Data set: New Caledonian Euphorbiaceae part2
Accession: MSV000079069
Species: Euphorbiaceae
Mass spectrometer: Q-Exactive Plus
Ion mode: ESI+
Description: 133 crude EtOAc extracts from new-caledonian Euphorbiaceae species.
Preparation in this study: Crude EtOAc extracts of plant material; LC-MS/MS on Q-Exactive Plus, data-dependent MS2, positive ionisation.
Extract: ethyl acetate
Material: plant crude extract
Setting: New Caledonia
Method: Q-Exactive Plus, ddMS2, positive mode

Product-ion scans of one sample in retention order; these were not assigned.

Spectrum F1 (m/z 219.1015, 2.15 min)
129.070  16
131.086  30
132.089  6
137.060  3
141.070  18
142.073  4
157.065  19
158.072  9
159.080  28
160.052  3
160.084  7
161.096  3
169.065  15
170.071  7
171.080  3
174.067  52
175.073  17
176.079  3
186.068  14
187.072  4
188.083  4
189.091  100
190.094  26
191.108  5
201.091  39
202.094  11
203.107  3
219.101  36

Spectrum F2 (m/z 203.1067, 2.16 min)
65.918  1
79.055  2
84.960  6
115.054  3
128.062  10
137.060  3
143.049  4
143.086  39
144.089  2
153.070  3
160.052  3
161.060  6
162.068  16
171.080  57
172.084  4
174.068  16
175.075  35
175.112  2
176.079  2
180.984  2
187.071  2
188.084  15
203.107  100

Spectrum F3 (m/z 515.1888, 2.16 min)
51.428  3
62.115  3
62.757  3
65.441  12
65.445  12
74.465  3
93.673  3
137.060  4
147.045  4
242.406  4
515.188  100

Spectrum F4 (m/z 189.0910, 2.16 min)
128.062  2
129.070  22
130.072  1
131.085  4
143.085  1
144.947  1
146.072  1
157.065  20
158.073  6
161.060  1
161.096  4
173.059  1
174.068  45
175.071  3
189.091  100

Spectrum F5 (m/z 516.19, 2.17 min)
91.899  6
104.073  6
114.092  29
137.060  85
147.044  10
151.075  10
189.091  14
201.091  13
208.133  9
219.101  8
273.948  6
288.870  8
354.067  8
370.097  7
467.068  6
474.755  7
516.193  100

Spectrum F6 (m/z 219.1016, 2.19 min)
129.070  14
131.049  3
131.085  28
137.060  3
141.070  19
157.065  19
158.073  8
159.080  31
160.052  3
161.096  3
169.065  14
170.072  7
174.067  47
175.075  12
186.067  14
189.091  100
190.095  7
191.106  7
201.091  40
202.094  3
219.102  39

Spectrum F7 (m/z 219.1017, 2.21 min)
129.070  18
130.073  3
131.049  4
131.086  29
132.089  6
137.059  3
141.070  18
142.073  4
157.065  20
158.072  8
159.080  28
160.052  3
160.084  7
161.096  4
169.065  15
170.072  7
174.067  53
175.073  16
176.079  3
186.067  13
187.072  4
188.083  4
189.091  100
190.094  26
191.107  6
201.091  40
202.094  11
219.101  38

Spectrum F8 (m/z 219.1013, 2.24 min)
129.070  15
131.049  2
131.085  28
134.956  10
141.070  18
150.951  5
157.011  6
157.065  18
158.073  8
159.007  14
159.081  27
161.096  4
163.076  2
169.065  14
170.072  6
174.068  45
175.075  11
186.067  10
188.083  4
189.091  100
190.094  7
191.106  7
192.962  7
201.091  38
202.094  2
219.101  58

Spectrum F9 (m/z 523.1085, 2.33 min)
63.938  14
153.018  100
154.022  4
175.039  5
191.034  34
195.029  14
197.045  6
205.050  13
207.066  5
215.034  3
219.065  7
221.044  5
223.060  11
233.044  25
235.060  3
243.029  5
247.060  14
251.055  21
260.031  4
263.055  5
275.055  18
281.066  3
293.064  3

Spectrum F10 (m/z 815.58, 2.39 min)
64.158  3
815.582  100

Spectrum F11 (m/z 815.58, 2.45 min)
81.915  1
313.762  1
635.304  1
815.581  100

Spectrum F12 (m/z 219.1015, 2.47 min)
61.011  5
129.070  14
131.049  4
131.085  32
134.956  10
137.059  2
141.070  17
144.057  4
150.951  7
152.967  4
157.011  12
157.065  20
158.072  9
159.006  18
159.080  32
161.096  5
169.064  13
170.072  6
174.067  52
175.075  19
186.068  12
187.075  2
189.091  100
190.094  10
191.106  6
192.962  10
201.091  42
219.101  43

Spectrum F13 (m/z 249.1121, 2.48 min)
105.034  6
128.062  6
129.070  24
131.085  37
141.070  4
143.085  11
144.057  4
145.064  8
153.070  6
157.065  16
159.080  79
161.096  24
169.076  7
170.072  9
171.080  19
172.052  4
173.060  8
175.075  4
187.075  51
188.925  9
189.091  29
199.075  13
203.069  4
204.078  35
216.078  11
221.116  6
231.102  20
249.112  100

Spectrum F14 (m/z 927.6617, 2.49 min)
64.530  1
927.661  100

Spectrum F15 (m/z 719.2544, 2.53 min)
63.908  17
107.050  7
121.065  4
149.060  4
153.018  38
167.034  5
167.070  36
173.059  7
181.086  25
187.075  10
193.086  25
195.029  33
201.091  5
205.086  5
217.086  13
219.101  5
231.101  8
249.112  100
263.107  5
291.100  7
293.117  5
321.112  5
323.130  7
325.144  5
351.122  11
353.138  9
383.149  19
384.153  8

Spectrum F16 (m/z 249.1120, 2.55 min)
128.062  5
129.070  23
131.086  37
141.070  6
143.085  9
144.057  9
145.065  9
157.065  16
159.080  77
160.083  5
161.096  23
169.077  7
170.072  10
171.080  18
173.060  8
175.075  5
187.075  54
188.079  6
189.091  32
199.075  12
203.070  6
204.078  34
205.086  5
216.078  11
218.093  6
221.117  8
231.101  23
249.112  100

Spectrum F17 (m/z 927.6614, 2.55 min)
64.408  3
927.661  100

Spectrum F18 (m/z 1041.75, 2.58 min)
1040.745  87
1041.747  100

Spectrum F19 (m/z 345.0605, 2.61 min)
114.091  3
285.039  12
286.045  2
301.034  2
312.026  4
313.034  100
314.039  15
315.013  11
329.029  5
330.036  95
331.040  7
345.060  72

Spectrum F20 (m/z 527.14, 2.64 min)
114.092  8
170.021  25
171.024  6
175.036  11
185.042  6
203.031  2
213.033  3
227.053  10
230.042  46
231.045  11
337.089  12
338.092  3
374.084  100
375.088  33
379.099  34
380.102  14
476.098  2
477.096  3
527.134  22

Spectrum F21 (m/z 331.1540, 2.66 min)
91.055  16
114.092  8
119.050  16
121.065  5
129.070  8
137.060  82
149.059  14
151.075  100
157.065  18
161.059  11
163.075  32
165.091  5
174.067  9
189.090  33
195.081  17
221.060  9
221.096  11
223.076  15
225.091  10
227.106  49
249.090  8
253.087  22
253.122  29
255.101  31
267.101  13
284.103  5
285.113  20
287.127  5

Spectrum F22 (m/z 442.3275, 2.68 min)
64.015  3
69.070  2
96.081  4
113.107  4
114.091  100
115.075  2
115.095  3
132.102  4
197.164  3
209.164  6
227.175  8
228.159  32
229.163  2
245.185  10
322.249  2
340.258  4
341.242  10
358.269  5

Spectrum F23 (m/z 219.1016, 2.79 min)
129.070  18
131.049  4
131.086  39
134.956  10
141.070  20
144.057  7
150.951  7
152.967  4
157.011  8
157.065  19
158.073  7
159.007  11
159.080  47
161.096  4
169.064  13
170.072  5
174.067  45
175.075  17
186.067  13
187.075  15
188.082  5
189.091  100
190.094  6
191.107  6
192.962  8
201.091  37
204.077  10
219.101  46

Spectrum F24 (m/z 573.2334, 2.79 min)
114.092  3
159.080  5
167.071  6
171.080  3
187.075  9
199.076  2
216.078  7
217.086  6
231.101  47
249.112  53
250.117  3
291.123  100
292.127  6
321.113  2
365.138  5

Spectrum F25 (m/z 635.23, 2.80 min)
64.978  9
71.050  5
83.011  3
85.029  5
95.011  9
96.019  5
112.013  6
113.021  10
137.060  3
161.060  5
167.070  5
185.042  21
189.052  10
189.092  2
193.085  9
201.037  9
202.060  3
203.052  56
261.073  7
262.080  2
276.097  100
277.104  25
381.116  3
383.149  5
425.157  37
455.166  6
473.179  3
635.230  24

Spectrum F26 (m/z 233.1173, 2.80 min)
95.050  18
117.070  8
123.044  11
137.023  59
137.060  10
141.070  15
143.086  10
144.057  7
145.065  34
145.101  18
147.044  24
155.085  13
158.073  31
165.055  13
169.064  10
169.077  3
171.080  10
173.059  13
173.096  58
177.055  4
186.067  8
191.070  3
192.078  10
201.091  56
202.097  3
205.086  8
218.094  13
233.117  100

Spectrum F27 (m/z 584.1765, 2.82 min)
114.092  11
137.060  5
146.060  100
172.039  97
212.181  5
220.021  5
350.167  6
382.104  6
408.425  5
501.158  5

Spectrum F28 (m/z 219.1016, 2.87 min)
129.070  12
131.049  3
131.085  29
134.956  3
137.060  3
141.070  15
144.057  2
157.011  3
157.065  20
158.073  7
159.006  5
159.080  28
160.051  3
161.096  4
163.075  3
169.064  14
170.072  6
174.067  48
175.075  12
186.067  12
188.083  3
189.091  100
190.094  8
191.106  5
192.962  2
201.091  38
202.094  3
219.101  39

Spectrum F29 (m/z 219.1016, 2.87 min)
129.070  17
131.049  3
131.085  28
132.089  6
134.956  3
137.060  3
141.070  19
142.073  3
150.951  3
157.065  18
158.072  7
159.080  28
160.083  6
161.096  4
169.064  12
170.072  8
174.067  54
175.073  15
186.067  13
187.072  4
188.083  3
189.091  100
190.094  25
191.108  5
192.962  3
201.091  35
202.094  9
219.101  36

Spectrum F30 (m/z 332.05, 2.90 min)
253.012  2
271.023  17
272.027  5
283.995  2
299.018  100
300.022  36
301.026  3
316.021  53
317.024  16
332.048  20

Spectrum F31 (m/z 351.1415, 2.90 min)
62.019  4
79.022  7
114.091  14
120.025  3
189.052  5
261.072  4
273.925  11
276.097  100
277.100  3
351.141  30

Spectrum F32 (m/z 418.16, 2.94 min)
105.070  4
114.091  11
123.044  3
133.065  15
145.065  4
153.054  8
154.062  12
161.060  43
165.055  7
167.070  100
168.074  11
173.060  14
177.055  3
179.070  3
180.078  24
181.049  62
181.085  3
182.093  12
191.070  12
192.076  4
193.086  12
194.094  4
205.086  4
208.073  5
210.089  3
221.079  3
233.080  10
315.081  3

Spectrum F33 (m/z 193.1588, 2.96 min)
61.011  11
69.070  18
71.050  26
81.070  20
85.065  18
93.070  18
95.049  11
95.086  34
105.070  32
107.086  69
107.960  12
109.065  32
109.101  27
119.085  30
121.101  29
123.080  36
123.117  29
133.065  23
133.101  66
135.044  19
135.117  74
137.096  22
147.117  11
151.111  18
151.148  10
161.059  13
175.148  68
193.158  100

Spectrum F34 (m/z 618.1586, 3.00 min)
59.924  4
91.055  4
114.092  5
155.864  5
170.021  24
184.053  4
185.042  5
227.052  9
230.042  58
252.911  4
266.054  17
267.060  7
374.084  100
375.088  7
429.115  26
471.067  4
471.127  45
618.154  29

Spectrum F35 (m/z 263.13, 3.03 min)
128.062  5
143.085  35
171.080  54
172.084  3
175.075  100
176.078  8
177.091  17
187.072  3
190.094  12
201.090  7
202.094  24
202.894  2
203.108  16
219.101  3
220.105  14
220.906  3

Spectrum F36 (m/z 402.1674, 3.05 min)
114.092  34
137.060  23
153.018  11
167.070  7
175.075  32
187.075  53
200.083  21
233.095  22
247.075  7
249.090  20
261.090  45
269.079  57
275.106  22
277.086  70
278.093  10
279.101  32
281.116  12
284.104  38
291.101  21
293.116  100
294.120  7
307.131  22
309.112  58
310.114  6
311.127  33
323.127  12
323.908  12
324.135  9

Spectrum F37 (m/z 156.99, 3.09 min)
53.940  6
61.011  6
72.938  4
74.938  18
78.997  19
92.948  6
97.008  36
106.992  87
110.071  3
113.964  3
114.966  3
115.964  53
116.005  6
125.002  100
126.955  9
133.950  4
133.975  9
144.965  3

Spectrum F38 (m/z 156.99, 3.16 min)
53.940  7
61.011  4
72.938  3
74.938  18
78.997  18
92.948  6
97.008  33
106.992  92
110.072  4
113.964  3
114.965  2
115.964  55
116.005  5
125.003  100
126.955  8
133.950  4
133.975  9
144.966  2

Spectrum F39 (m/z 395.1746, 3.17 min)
98.097  100
99.100  3
182.153  17
311.117  50
312.119  3

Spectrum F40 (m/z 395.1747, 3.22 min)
57.070  2
96.081  3
98.097  100
99.100  3
182.154  16
311.117  53
312.119  4
395.173  3

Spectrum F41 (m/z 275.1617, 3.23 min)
79.021  5
93.070  3
93.106  3
105.070  4
107.086  4
133.101  4
151.958  3
203.173  3
208.883  6
212.210  3
226.893  5
275.161  100

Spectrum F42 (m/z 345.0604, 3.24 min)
114.091  3
191.034  7
285.039  16
301.035  2
313.033  97
314.040  24
315.013  13
317.173  6
329.029  7
330.036  100
331.040  8
345.060  77

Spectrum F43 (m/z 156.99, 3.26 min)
53.940  6
61.011  5
72.938  5
74.938  23
78.997  16
92.948  7
97.008  30
106.992  87
110.072  3
113.964  3
114.966  3
115.964  67
116.005  4
125.002  100
126.955  9
133.950  4
133.974  13

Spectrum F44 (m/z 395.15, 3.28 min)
57.070  2
65.056  2
96.081  3
98.097  100
99.100  3
119.049  4
147.044  51
182.154  18
294.090  2
311.116  55
312.120  3

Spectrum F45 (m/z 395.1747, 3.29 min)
96.081  3
98.097  100
99.100  3
114.092  2
119.049  4
147.044  48
182.154  17
311.117  54
312.120  4

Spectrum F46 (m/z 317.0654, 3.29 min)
84.960  1
87.930  1
119.086  1
139.904  1
153.018  2
274.046  2
285.038  11
302.042  22
317.065  100

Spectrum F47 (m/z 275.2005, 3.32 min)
55.055  21
67.055  34
69.070  23
79.054  27
81.070  42
83.086  16
91.054  44
93.070  32
95.086  29
105.070  75
107.086  40
109.101  15
117.070  12
119.086  59
120.089  15
121.101  28
131.085  19
133.101  100
134.105  20
135.080  12
145.101  23
147.117  59
148.120  12
149.096  15
159.116  20
161.132  14
163.111  17
275.200  68

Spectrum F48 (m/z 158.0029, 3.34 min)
55.935  21
72.938  3
74.938  3
78.997  19
88.969  4
89.940  2
90.948  5
97.008  30
106.992  96
107.951  4
114.972  3
115.964  10
117.960  5
125.003  100
128.951  26
135.945  13
146.961  7
153.956  4
158.003  2

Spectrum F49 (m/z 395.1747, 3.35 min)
96.081  4
98.097  100
147.044  8
182.154  15
294.090  4
311.117  53
312.120  3

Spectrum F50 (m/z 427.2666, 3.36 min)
79.022  6
121.028  10
145.028  11
151.075  7
177.055  9
427.266  100

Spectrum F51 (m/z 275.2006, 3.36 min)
55.055  22
67.055  28
69.070  22
79.022  9
79.054  23
81.070  55
83.086  17
91.055  47
93.070  40
95.086  36
105.070  73
107.086  44
109.065  14
109.101  23
117.070  16
119.086  60
121.101  29
131.086  27
133.101  100
145.101  31
147.117  67
149.096  16
159.117  25
161.132  15
163.111  16
173.133  17
226.893  10
275.200  100
